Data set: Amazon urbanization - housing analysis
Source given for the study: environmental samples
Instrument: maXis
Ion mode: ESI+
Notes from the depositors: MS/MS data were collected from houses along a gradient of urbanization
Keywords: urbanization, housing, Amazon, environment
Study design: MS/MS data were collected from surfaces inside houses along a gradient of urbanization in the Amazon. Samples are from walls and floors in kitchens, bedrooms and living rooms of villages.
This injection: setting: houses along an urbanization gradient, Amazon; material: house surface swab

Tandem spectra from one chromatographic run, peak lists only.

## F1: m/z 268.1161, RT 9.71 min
- Intense [40-100%]: 172.097; 186.112; 268.115
- Moderate [10-40%]: 87.043; 101.060; 187.119; 208.097
- Faint [0-10%]: 86.097; 102.062; 154.119; 163.102; 173.096; 210.132; 249.141

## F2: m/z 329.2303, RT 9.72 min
- Intense [40-100%]: 329.232
- Moderate [10-40%]: 86.097; 143.108; 189.115; 206.080; 207.177; 249.206; 261.123; 267.169; 275.191; 311.124
- Faint [0-10%]: 133.104; 177.166; 211.180

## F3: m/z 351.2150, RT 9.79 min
- Intense [40-100%]: 351.214
- Moderate [10-40%]: 335.281; 349.201
- Faint [0-10%]: 89.061; 89.074; 97.099; 154.011; 195.125; 215.037; 217.088; 223.134; 284.052; 290.139; 333.203

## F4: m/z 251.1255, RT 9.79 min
- Intense [40-100%]: 251.128
- Moderate [10-40%]: 80.948; 82.946; 171.119; 172.093; 184.891; 192.148; 197.118; 205.122; 209.085; 233.090
- Faint [0-10%]: 139.110; 205.102; 210.092

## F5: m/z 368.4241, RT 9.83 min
- Intense [40-100%]: 368.425
- Faint [0-10%]: 136.093; 137.059; 139.099; 198.998; 215.139; 225.152; 238.061; 239.151; 244.173; 265.138; 268.118; 303.159; 366.243

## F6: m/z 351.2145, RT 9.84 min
- Intense [40-100%]: 351.216
- Moderate [10-40%]: 133.088; 335.278; 349.197
- Faint [0-10%]: 90.976; 149.094; 169.089; 180.108; 223.093; 232.141; 283.052; 324.044; 331.199; 333.298

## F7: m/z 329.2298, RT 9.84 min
- Intense [40-100%]: 329.229
- Moderate [10-40%]: 111.068; 180.078; 209.119; 216.134; 230.140; 251.124; 257.177; 267.156; 275.201; 287.291; 295.194; 327.039; 327.264

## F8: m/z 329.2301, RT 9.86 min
- Intense [40-100%]: 329.230
- Moderate [10-40%]: 86.099; 130.098; 170.091; 204.070; 209.120; 209.156; 261.133; 286.277; 289.147; 291.885; 295.187; 327.215; 327.242

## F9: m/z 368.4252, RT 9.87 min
- Intense [40-100%]: 368.426
- Faint [0-10%]: 86.094; 98.075; 122.069; 166.098; 183.106; 184.888; 185.892; 254.100; 301.218; 313.171; 349.204; 350.199; 352.278

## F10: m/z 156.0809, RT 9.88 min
- Intense [40-100%]: 156.081
- Faint [0-10%]: 138.066; 138.085

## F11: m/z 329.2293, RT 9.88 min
- Intense [40-100%]: 329.230
- Moderate [10-40%]: 97.069; 107.081; 123.943; 158.967; 175.045; 230.043; 231.127; 256.164; 274.194; 288.819; 289.055; 311.229; 327.208

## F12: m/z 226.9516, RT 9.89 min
- Intense [40-100%]: 90.977; 158.964
- Moderate [10-40%]: 119.978; 125.070; 145.103; 158.076; 159.976; 161.969; 163.958; 164.001; 193.114; 199.122; 209.119; 211.171

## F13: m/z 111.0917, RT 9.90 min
- Intense [40-100%]: 111.092
- Faint [0-10%]: 100.014

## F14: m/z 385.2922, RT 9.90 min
- Intense [40-100%]: 385.291
- Faint [0-10%]: 216.932; 228.160; 307.146; 319.149; 339.955; 356.125; 359.008; 367.202; 371.232; 383.139; 383.185; 383.272; 383.308

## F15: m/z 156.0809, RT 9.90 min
- Intense [40-100%]: 156.080
- Faint [0-10%]: 83.047; 112.050; 112.078; 115.099; 137.089

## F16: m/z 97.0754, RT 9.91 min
- Intense [40-100%]: 97.076
- Moderate [10-40%]: 96.044

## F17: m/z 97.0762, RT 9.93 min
- Intense [40-100%]: 97.076
- Faint [0-10%]: 93.649

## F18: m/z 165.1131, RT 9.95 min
- Intense [40-100%]: 148.087; 165.113
- Moderate [10-40%]: 86.059; 107.058; 124.040; 124.087; 156.065
- Faint [0-10%]: 109.074; 125.075; 144.133; 145.036; 147.953; 149.070; 149.086

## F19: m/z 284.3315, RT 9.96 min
- Intense [40-100%]: 284.331
- Moderate [10-40%]: 116.968; 131.079; 172.921; 200.873; 228.076; 243.886; 277.910
- Faint [0-10%]: 161.079; 184.199; 231.896; 247.245; 259.890; 260.013

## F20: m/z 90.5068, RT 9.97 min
- Intense [40-100%]: 79.018; 87.004; 88.004; 88.023; 89.003
- Moderate [10-40%]: 78.000; 78.997; 79.994; 80.014; 80.033; 83.996; 86.084

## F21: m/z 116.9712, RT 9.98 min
- Intense [40-100%]: 116.971
- Moderate [10-40%]: 92.948; 93.002; 97.992; 98.951; 105.022; 109.038
- Faint [0-10%]: 74.936; 113.965

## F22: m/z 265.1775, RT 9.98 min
- Intense [40-100%]: 99.133; 122.074; 124.089; 156.893; 165.124; 175.079; 177.005; 182.098; 196.095; 200.926; 202.903; 206.138; 207.124; 238.917
